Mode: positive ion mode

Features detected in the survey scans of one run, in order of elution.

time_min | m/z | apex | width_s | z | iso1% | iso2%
18.17 | 511.716 | 5.1e0 | 6 | - | - | -
18.17 | 185.916 | 5.1e0 | 3 | - | - | -
18.18 | 113.899 | 4.1e0 | 6 | - | - | -
18.19 | 254.865 | 7.1e0 | 4 | - | - | -
18.19 | 507.710 | 5.1e0 | 8 | - | - | -
18.19 | 122.965 | 4.1e0 | 5 | - | - | -
18.20 | 241.893 | 3.1e1 | 5 | - | - | -
18.20 | 286.892 | 5.0e0 | 2 | - | - | -
18.20 | 152.969 | 3.7e0 | 6 | - | - | -
18.21 | 109.964 | 6.0e0 | 4 | - | - | -
18.21 | 365.784 | 5.1e0 | 4 | - | - | -
18.21 | 513.799 | 5.1e0 | 4 | - | - | -
18.22 | 115.965 | 2.6e1 | 6 | - | - | -
18.22 | 112.020 | 1.0e1 | 5 | - | - | -
18.22 | 127.457 | 6.1e0 | 5 | - | - | -
18.23 | 108.967 | 9.1e0 | 5 | - | - | -
18.23 | 482.712 | 4.1e0 | 4 | - | - | -
18.23 | 109.029 | 3.0e0 | 4 | - | - | -
18.24 | 235.865 | 9.1e0 | 7 | - | - | -
18.25 | 131.981 | 1.1e1 | 5 | - | - | -
18.25 | 234.867 | 3.0e0 | 5 | - | - | -
18.26 | 145.931 | 3.6e1 | 13 | - | - | -
18.26 | 291.867 | 1.2e1 | 3 | - | - | -
18.26 | 161.967 | 6.4e0 | 7 | - | - | -
18.27 | 100.928 | 4.1e0 | 9 | - | - | -
18.27 | 422.812 | 3.0e0 | 4 | - | - | -
18.28 | 263.871 | 3.2e1 | 3 | - | - | -
18.28 | 100.934 | 5.1e0 | 5 | - | - | -
18.29 | 398.775 | 6.1e0 | 5 | - | - | -
18.29 | 484.717 | 2.0e0 | 3 | - | - | -
18.30 | 136.457 | 3.0e0 | 4 | - | - | -
18.31 | 169.985 | 1.1e1 | 4 | - | - | -
18.31 | 137.966 | 1.0e1 | 3 | - | - | -
18.31 | 147.965 | 7.1e0 | 4 | - | - | -
18.31 | 234.947 | 4.1e0 | 3 | - | - | -
18.32 | 101.967 | 7.8e0 | 4 | - | - | -
18.32 | 124.963 | 6.1e0 | 6 | - | - | -
18.32 | 148.943 | 3.0e0 | 3 | - | - | -
18.32 | 102.017 | 8.1e0 | 5 | - | - | -
18.32 | 195.913 | 5.1e0 | 4 | - | - | -
18.33 | 409.785 | 8.1e0 | 6 | - | - | -
18.33 | 107.951 | 7.1e0 | 4 | - | - | -
18.33 | 151.949 | 4.1e0 | 4 | - | - | -
18.35 | 241.892 | 2.3e1 | 4 | - | - | -
18.35 | 125.962 | 6.0e0 | 9 | - | - | -
18.35 | 110.974 | 3.0e0 | 6 | - | - | -
18.36 | 118.951 | 2.0e1 | 4 | - | - | -
18.37 | 100.938 | 1.0e1 | 3 | - | - | -
18.38 | 115.970 | 1.5e1 | 3 | - | - | -
18.38 | 154.966 | 1.1e1 | 4 | - | - | -
18.38 | 176.975 | 7.1e0 | 5 | - | - | -
18.38 | 193.931 | 1.3e1 | 8 | - | - | -
18.38 | 100.511 | 9.1e0 | 6 | - | - | -
18.38 | 289.901 | 5.1e0 | 4 | - | - | -
18.39 | 111.971 | 2.9e1 | 4 | - | - | -
18.39 | 140.961 | 1.3e1 | 6 | - | - | -
18.39 | 141.000 | 1.2e1 | 4 | - | - | -
18.39 | 102.092 | 5.1e0 | 12 | - | - | -
18.40 | 163.948 | 8.1e0 | 4 | - | - | -
18.41 | 494.743 | 2.0e0 | 7 | - | - | -
18.42 | 156.967 | 1.1e1 | 4 | - | - | -
18.42 | 155.972 | 4.1e0 | 7 | - | - | -
18.43 | 261.879 | 8.1e0 | 5 | - | - | -
18.43 | 459.755 | 2.0e0 | 6 | - | - | -
18.44 | 263.867 | 2.3e1 | 4 | - | - | -
18.46 | 154.974 | 1.4e1 | 4 | - | - | -
18.47 | 100.507 | 6.1e0 | 7 | - | - | -
18.47 | 293.849 | 6.1e0 | 6 | - | - | -
18.48 | 144.986 | 7.1e0 | 5 | - | - | -
18.49 | 276.894 | 1.3e1 | 4 | - | - | -
18.49 | 195.918 | 6.1e0 | 6 | - | - | -
18.49 | 151.947 | 4.6e0 | 4 | - | - | -
18.49 | 117.938 | 2.5e1 | 9 | - | - | -
18.49 | 107.954 | 1.3e1 | 4 | - | - | -
18.50 | 297.825 | 2.0e0 | 4 | - | - | -
18.51 | 100.507 | 6.1e0 | 7 | - | - | -
18.52 | 185.988 | 4.1e0 | 3 | - | - | -
18.53 | 260.868 | 6.1e0 | 4 | - | - | -
18.54 | 241.886 | 1.5e1 | 5 | - | - | -
18.54 | 111.983 | 8.1e0 | 5 | - | - | -
18.54 | 157.999 | 8.1e0 | 3 | - | - | -
18.54 | 248.874 | 5.1e0 | 5 | - | - | -
18.54 | 147.956 | 4.1e0 | 5 | - | - | -
18.54 | 549.677 | 2.0e0 | 5 | - | - | -
18.56 | 146.941 | 1.9e1 | 4 | - | - | -
18.56 | 410.763 | 3.0e0 | 4 | - | - | -
18.58 | 117.935 | 2.3e1 | 4 | - | - | -
18.58 | 408.795 | 1.7e1 | 3 | - | - | -
18.58 | 130.006 | 5.1e0 | 3 | - | - | -
18.59 | 101.967 | 5.1e0 | 4 | - | - | -
18.59 | 124.958 | 5.1e0 | 3 | - | - | -
18.60 | 101.938 | 2.0e0 | 6 | - | - | -
18.61 | 114.971 | 1.7e1 | 4 | - | - | -
18.61 | 304.886 | 7.1e0 | 4 | - | - | -
18.62 | 139.021 | 5.1e0 | 5 | - | - | -
18.62 | 105.959 | 3.0e0 | 7 | - | - | -
18.63 | 258.894 | 3.5e1 | 7 | - | - | -
18.63 | 139.963 | 3.1e1 | 5 | - | - | -
18.63 | 159.974 | 2.5e1 | 4 | - | - | -
18.63 | 263.869 | 2.0e1 | 4 | - | - | -
18.63 | 107.951 | 1.5e1 | 3 | - | - | -
18.63 | 187.973 | 3.0e0 | 4 | - | - | -
18.64 | 408.790 | 1.5e1 | 4 | - | - | -
18.64 | 110.020 | 3.0e0 | 3 | - | - | -
18.65 | 129.949 | 3.0e0 | 4 | - | - | -
18.65 | 111.026 | 7.1e0 | 3 | - | - | -
18.66 | 163.943 | 1.5e1 | 14 | - | - | -
18.66 | 149.957 | 7.1e0 | 6 | - | - | -
18.66 | 131.935 | 4.1e0 | 6 | - | - | -
18.67 | 139.967 | 3.1e1 | 12 | - | - | -
18.68 | 263.872 | 1.6e1 | 4 | - | - | -
18.68 | 304.906 | 6.9e0 | 4 | - | - | -
18.69 | 105.960 | 7.1e0 | 5 | - | - | -
18.69 | 111.976 | 6.7e0 | 3 | - | - | -
18.70 | 125.967 | 5.1e0 | 4 | - | - | -
18.70 | 248.869 | 2.0e0 | 5 | - | - | -
18.71 | 259.887 | 9.1e0 | 4 | - | - | -
18.71 | 143.963 | 3.4e1 | 4 | - | - | -
18.71 | 246.869 | 1.8e1 | 9 | - | - | -
18.71 | 131.961 | 5.1e0 | 5 | - | - | -
18.71 | 318.830 | 4.1e0 | 5 | - | - | -
18.71 | 131.930 | 2.0e0 | 4 | - | - | -
18.73 | 179.061 | 4.1e0 | 3 | - | - | -
18.73 | 171.156 | 2.0e0 | 4 | - | - | -
18.74 | 112.962 | 8.1e0 | 9 | - | - | -
18.74 | 185.994 | 5.1e0 | 6 | - | - | -
18.74 | 102.099 | 4.1e0 | 6 | - | - | -
18.76 | 244.863 | 4.4e0 | 4 | - | - | -
18.76 | 258.893 | 2.5e1 | 5 | - | - | -
18.77 | 186.962 | 3.4e1 | 4 | - | - | -
18.77 | 193.918 | 7.1e0 | 4 | - | - | -
18.77 | 235.881 | 5.1e0 | 5 | - | - | -
18.78 | 135.948 | 3.1e1 | 14 | - | - | -
18.80 | 145.932 | 3.3e1 | 18 | - | - | -
18.80 | 139.024 | 5.1e0 | 3 | - | - | -
18.80 | 144.935 | 3.0e0 | 5 | - | - | -
18.81 | 112.958 | 8.0e0 | 4 | - | - | -
18.82 | 140.964 | 1.0e1 | 5 | - | - | -
18.82 | 145.966 | 7.8e0 | 4 | - | - | -
18.83 | 302.887 | 2.0e0 | 3 | - | - | -
18.85 | 111.966 | 7.1e0 | 6 | - | - | -
18.85 | 141.844 | 3.0e0 | 5 | - | - | -
18.86 | 112.967 | 6.1e0 | 4 | - | - | -
18.86 | 142.629 | 2.0e0 | 5 | - | - | -
18.87 | 111.030 | 6.1e0 | 6 | - | - | -
18.87 | 244.882 | 3.0e0 | 6 | - | - | -
18.87 | 186.961 | 2.8e1 | 6 | - | - | -
18.87 | 263.867 | 1.2e1 | 4 | - | - | -
18.88 | 154.971 | 7.1e0 | 5 | - | - | -
18.88 | 149.950 | 7.1e0 | 6 | - | - | -
18.90 | 281.059 | 6.1e0 | 4 | - | - | -
18.90 | 125.968 | 4.1e0 | 4 | - | - | -
18.90 | 101.939 | 4.1e0 | 2 | - | - | -
18.93 | 159.968 | 1.3e1 | 5 | - | - | -
18.93 | 100.936 | 1.0e1 | 2 | - | - | -
18.93 | 117.939 | 3.4e1 | 34 | - | - | -
18.95 | 163.947 | 1.6e1 | 3 | - | - | -
18.95 | 179.070 | 4.1e0 | 3 | - | - | -
18.96 | 107.952 | 1.5e1 | 5 | - | - | -
18.96 | 101.042 | 2.0e0 | 5 | - | - | -
18.97 | 118.943 | 3.4e1 | 4 | - | - | -
18.98 | 158.006 | 4.1e0 | 4 | - | - | -
19.02 | 146.940 | 1.8e1 | 7 | - | - | -
19.02 | 408.790 | 8.1e0 | 6 | - | - | -
19.02 | 140.963 | 6.1e0 | 7 | - | - | -
19.03 | 139.967 | 2.3e1 | 3 | - | - | -
19.03 | 263.872 | 1.8e1 | 3 | - | - | -
19.04 | 135.949 | 3.4e1 | 10 | - | - | -
19.04 | 261.883 | 2.0e0 | 8 | - | - | -
19.05 | 163.946 | 1.9e1 | 4 | - | - | -
19.06 | 112.956 | 8.2e0 | 3 | - | - | -
19.07 | 118.946 | 3.6e1 | 15 | - | - | -
19.07 | 107.957 | 1.6e1 | 6 | - | - | -
19.07 | 139.965 | 1.5e1 | 8 | - | - | -
19.07 | 100.934 | 1.1e1 | 13 | - | - | -
19.07 | 184.990 | 6.1e0 | 4 | - | - | -
19.08 | 111.974 | 4.1e0 | 3 | - | - | -
19.09 | 129.961 | 3.0e0 | 4 | - | - | -
19.09 | 278.901 | 4.1e0 | 5 | - | - | -
19.10 | 391.279 | 2.0e0 | 5 | - | - | -
19.12 | 470.815 | 4.1e0 | 3 | - | - | -
19.13 | 236.945 | 4.1e0 | 4 | - | - | -
19.13 | 111.030 | 3.0e0 | 4 | - | - | -
19.14 | 241.890 | 1.3e1 | 5 | - | - | -
19.14 | 471.799 | 5.1e0 | 4 | - | - | -
19.15 | 453.783 | 9.1e0 | 8 | - | - | -
19.15 | 235.873 | 7.1e0 | 4 | - | - | -
19.15 | 115.943 | 7.1e0 | 5 | - | - | -
19.16 | 163.942 | 2.0e1 | 6 | - | - | -
19.16 | 195.916 | 1.1e1 | 3 | - | - | -
19.16 | 138.978 | 2.0e0 | 5 | - | - | -
19.17 | 159.968 | 1.1e1 | 6 | - | - | -
19.20 | 112.959 | 6.1e0 | 3 | - | - | -
19.20 | 137.965 | 6.1e0 | 2 | - | - | -
19.20 | 143.960 | 2.6e1 | 13 | - | - | -
19.20 | 115.978 | 3.0e0 | 3 | - | - | -
19.21 | 135.949 | 2.8e1 | 14 | - | - | -
19.22 | 156.977 | 4.1e0 | 4 | - | - | -
19.22 | 141.895 | 4.1e0 | 3 | - | - | -
19.23 | 111.971 | 5.1e0 | 3 | - | - | -
